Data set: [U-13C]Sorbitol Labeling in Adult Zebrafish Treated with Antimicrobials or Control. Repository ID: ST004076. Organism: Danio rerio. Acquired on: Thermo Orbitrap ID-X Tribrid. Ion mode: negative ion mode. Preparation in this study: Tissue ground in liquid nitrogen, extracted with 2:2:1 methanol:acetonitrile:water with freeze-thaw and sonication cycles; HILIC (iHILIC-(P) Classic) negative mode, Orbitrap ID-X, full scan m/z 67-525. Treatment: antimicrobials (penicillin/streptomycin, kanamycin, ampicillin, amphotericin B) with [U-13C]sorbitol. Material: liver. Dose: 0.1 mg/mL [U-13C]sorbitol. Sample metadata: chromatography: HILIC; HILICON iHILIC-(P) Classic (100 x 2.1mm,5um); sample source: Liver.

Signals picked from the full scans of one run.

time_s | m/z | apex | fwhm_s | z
455 | 132.900 | 4.2e3 | 15 | -
455 | 201.027 | 3.7e3 | 11 | -
455 | 167.836 | 8.5e3 | 24 | -
455 | 179.061 | 5.1e3 | 20 | -
456 | 113.025 | 8.0e4 | 4 | 1
456 | 135.030 | 3.1e4 | 9 | 1
456 | 217.036 | 8.6e3 | 13 | -
456 | 162.840 | 3.2e3 | 6 | -
456 | 94.981 | 3.0e3 | 4 | -
456 | 187.062 | 3.0e3 | 8 | -
456 | 215.039 | 1.6e4 | 13 | -
456 | 162.839 | 7.9e3 | 31 | -
456 | 112.052 | 5.5e3 | 8 | -
456 | 179.062 | 5.1e3 | 11 | -
457 | 374.087 | 7.7e4 | 12 | 1
457 | 215.043 | 4.7e3 | 6 | -
457 | 228.995 | 3.8e3 | 8 | -
458 | 218.042 | 1.5e4 | 13 | -
458 | 116.972 | 8.1e3 | 19 | -
458 | 135.895 | 7.7e3 | 32 | -
458 | 173.011 | 7.1e3 | 3 | -
458 | 87.009 | 1.7e4 | 22 | -
458 | 240.080 | 8.3e3 | 11 | -
458 | 182.066 | 5.0e3 | 11 | -
459 | 71.014 | 5.8e4 | 10 | 1
459 | 316.117 | 3.1e3 | 9 | -
459 | 339.113 | 9.4e3 | 13 | 1
459 | 220.039 | 5.7e3 | 14 | -
460 | 120.038 | 8.6e3 | 4 | -
460 | 160.843 | 3.0e3 | 25 | -
461 | 88.041 | 4.9e3 | 16 | -
461 | 98.968 | 6.1e3 | 5 | -
461 | 125.024 | 3.1e3 | 12 | -
463 | 125.900 | 3.9e4 | 4 | -
463 | 174.957 | 2.4e4 | 31 | -
463 | 85.029 | 5.1e3 | 16 | -
463 | 96.922 | 3.0e3 | 31 | -
464 | 217.038 | 3.6e3 | 10 | -
464 | 115.041 | 3.4e3 | 5 | -
464 | 131.046 | 3.1e3 | 5 | -
464 | 170.833 | 4.1e3 | 33 | -
464 | 209.950 | 3.0e3 | 5 | -
465 | 171.832 | 4.5e3 | 5 | -
465 | 96.970 | 6.0e4 | 5 | -
465 | 209.949 | 4.9e3 | 8 | -
465 | 116.072 | 4.8e3 | 5 | -
465 | 89.026 | 3.9e3 | 19 | -
466 | 120.039 | 1.5e4 | 4 | -
467 | 116.935 | 3.7e3 | 6 | -
467 | 213.017 | 2.9e3 | 12 | -
467 | 151.043 | 3.2e3 | 5 | -
468 | 162.982 | 4.0e4 | 40 | 1
468 | 135.045 | 3.0e3 | 12 | -
468 | 119.947 | 2.2e4 | 5 | -
468 | 142.020 | 1.9e4 | 14 | 1
468 | 254.015 | 1.0e4 | 6 | -
468 | 141.020 | 9.7e3 | 19 | -
468 | 136.863 | 5.1e3 | 3 | -
468 | 98.972 | 2.9e3 | 4 | -
469 | 68.996 | 3.2e4 | 11 | -
469 | 114.936 | 2.1e4 | 8 | -
469 | 121.944 | 4.6e3 | 6 | -
469 | 116.928 | 4.1e3 | 8 | -
470 | 125.900 | 5.5e4 | 10 | -
470 | 168.078 | 3.7e3 | 8 | -
470 | 156.998 | 3.6e3 | 13 | -
470 | 157.123 | 2.0e4 | 48 | -
470 | 136.863 | 3.6e3 | 5 | -
471 | 103.040 | 2.5e4 | 17 | 1
471 | 188.021 | 5.8e3 | 4 | -
471 | 101.061 | 3.2e3 | 7 | -
471 | 96.976 | 3.0e3 | 7 | -
471 | 297.108 | 6.2e3 | 7 | 1
471 | 310.126 | 3.5e3 | 7 | -
472 | 166.039 | 7.5e3 | 12 | -
472 | 82.041 | 5.7e3 | 11 | -
474 | 147.031 | 3.8e3 | 11 | -
475 | 112.052 | 3.3e4 | 10 | 1
475 | 212.065 | 1.2e4 | 13 | 1
476 | 179.058 | 4.5e3 | 4 | -
476 | 261.132 | 3.7e4 | 7 | 1
476 | 243.098 | 5.1e3 | 10 | -
476 | 173.423 | 3.1e3 | 13 | -
476 | 97.028 | 2.9e3 | 8 | -
477 | 392.202 | 9.9e3 | 8 | 1
477 | 131.059 | 9.9e3 | 8 | -
477 | 73.030 | 6.4e3 | 4 | -
478 | 212.067 | 7.1e3 | 14 | -
478 | 128.036 | 3.9e3 | 4 | -
478 | 105.019 | 2.9e3 | 10 | -
479 | 165.040 | 5.3e3 | 10 | -
479 | 116.072 | 3.6e3 | 4 | -
479 | 243.100 | 3.3e3 | 10 | -
480 | 120.039 | 5.2e3 | 8 | -
480 | 83.026 | 4.3e3 | 4 | -
480 | 283.114 | 1.1e4 | 13 | -
480 | 174.958 | 8.7e3 | 10 | -
480 | 88.043 | 8.5e3 | 6 | -
481 | 91.050 | 8.2e3 | 8 | -
482 | 236.077 | 5.3e3 | 9 | -
482 | 201.027 | 3.3e3 | 7 | -
482 | 88.037 | 3.0e3 | 3 | -
483 | 147.030 | 1.2e4 | 40 | -
484 | 215.039 | 3.2e3 | 9 | -
485 | 75.009 | 9.4e3 | 23 | -
485 | 170.043 | 5.7e3 | 8 | -
485 | 156.998 | 3.2e3 | 7 | -
486 | 387.165 | 4.3e3 | 7 | -
486 | 270.103 | 3.6e3 | 5 | -
487 | 151.043 | 3.1e3 | 4 | -
487 | 248.975 | 4.2e3 | 14 | -
488 | 164.038 | 4.1e3 | 9 | -
488 | 78.959 | 3.2e3 | 14 | -
489 | 242.080 | 2.7e4 | 8 | 1
489 | 292.072 | 4.9e3 | 8 | -
490 | 74.025 | 5.3e4 | 4 | -
490 | 125.900 | 4.8e4 | 2 | -
490 | 203.029 | 4.9e3 | 7 | -
490 | 201.027 | 3.4e3 | 6 | -
491 | 74.025 | 5.2e4 | 2 | -
491 | 317.120 | 1.1e4 | 9 | 1
491 | 116.934 | 7.3e3 | 20 | -
491 | 200.054 | 4.7e3 | 8 | -
491 | 319.091 | 4.7e3 | 10 | -
491 | 120.038 | 1.6e4 | 12 | -
491 | 119.037 | 1.4e4 | 7 | -
491 | 141.020 | 1.2e4 | 13 | -
491 | 112.052 | 5.9e3 | 6 | -
491 | 149.944 | 4.1e3 | 16 | -
491 | 89.026 | 3.7e3 | 14 | -
491 | 119.038 | 3.6e3 | 14 | -
492 | 136.863 | 3.7e3 | 16 | -
492 | 106.041 | 3.4e3 | 17 | -
493 | 125.900 | 6.0e4 | 18 | -
493 | 74.025 | 4.6e4 | 4 | -
493 | 87.009 | 5.6e3 | 5 | -
493 | 121.031 | 3.3e3 | 7 | -
494 | 73.030 | 2.9e4 | 17 | -
494 | 151.043 | 3.4e3 | 10 | -
494 | 88.004 | 3.1e3 | 13 | -
494 | 96.970 | 1.0e4 | 12 | -
495 | 119.038 | 8.2e3 | 15 | -
495 | 203.062 | 8.1e3 | 13 | -
495 | 203.059 | 7.6e3 | 8 | -
495 | 203.061 | 7.2e3 | 14 | -
496 | 217.003 | 4.1e4 | 16 | -
496 | 134.895 | 7.6e3 | 20 | -
496 | 226.996 | 4.8e3 | 21 | -
496 | 173.082 | 3.3e3 | 13 | -
496 | 119.947 | 3.2e3 | 9 | -
496 | 114.936 | 2.7e4 | 19 | -
496 | 156.991 | 1.7e4 | 19 | -
496 | 171.030 | 7.8e3 | 8 | 1
496 | 99.006 | 3.6e3 | 11 | -
497 | 174.957 | 3.4e4 | 14 | -
497 | 266.052 | 2.3e4 | 8 | 1
497 | 248.041 | 1.8e4 | 10 | -
497 | 288.034 | 8.3e3 | 9 | 1
497 | 88.004 | 3.9e3 | 23 | -
497 | 76.970 | 3.5e3 | 8 | -
497 | 145.050 | 3.5e3 | 23 | -
497 | 96.976 | 2.9e3 | 18 | -
497 | 182.989 | 9.4e4 | 20 | -
497 | 94.981 | 3.2e4 | 22 | -
497 | 99.009 | 2.2e4 | 6 | -
497 | 254.015 | 9.8e3 | 18 | 1
497 | 335.049 | 3.0e3 | 4 | -
498 | 73.030 | 2.5e4 | 4 | 1
498 | 147.946 | 8.7e3 | 23 | -
498 | 101.025 | 5.2e3 | 6 | -
498 | 202.079 | 5.0e3 | 19 | -
498 | 156.998 | 4.2e3 | 8 | -
499 | 230.016 | 7.7e3 | 7 | -
499 | 208.986 | 3.4e3 | 4 | -
499 | 87.003 | 3.2e3 | 21 | -
499 | 156.946 | 3.2e3 | 19 | -
499 | 208.985 | 5.6e3 | 4 | -
499 | 185.009 | 3.5e3 | 8 | -
500 | 130.087 | 2.0e4 | 25 | -
500 | 116.072 | 9.0e3 | 6 | -
500 | 125.006 | 4.1e3 | 2 | -
500 | 141.021 | 5.9e3 | 7 | -
500 | 292.036 | 4.1e3 | 4 | -
502 | 112.052 | 4.6e3 | 3 | -
502 | 248.043 | 6.3e3 | 10 | -
502 | 124.030 | 3.2e3 | 8 | -
503 | 125.007 | 3.4e4 | 2 | -
503 | 125.900 | 2.6e4 | 5 | -
503 | 81.953 | 4.5e3 | 5 | -
503 | 127.006 | 3.3e3 | 5 | -
504 | 206.010 | 1.1e4 | 23 | -
505 | 203.058 | 8.1e3 | 6 | -
505 | 106.981 | 3.6e3 | 11 | -
506 | 501.049 | 3.9e3 | 5 | -
506 | 116.072 | 3.2e3 | 5 | -
507 | 125.007 | 4.2e4 | 9 | -
507 | 624.068 | 4.3e3 | 7 | 1
508 | 499.053 | 2.8e4 | 5 | -
508 | 250.025 | 1.3e4 | 7 | 1
508 | 250.021 | 5.4e3 | 7 | -
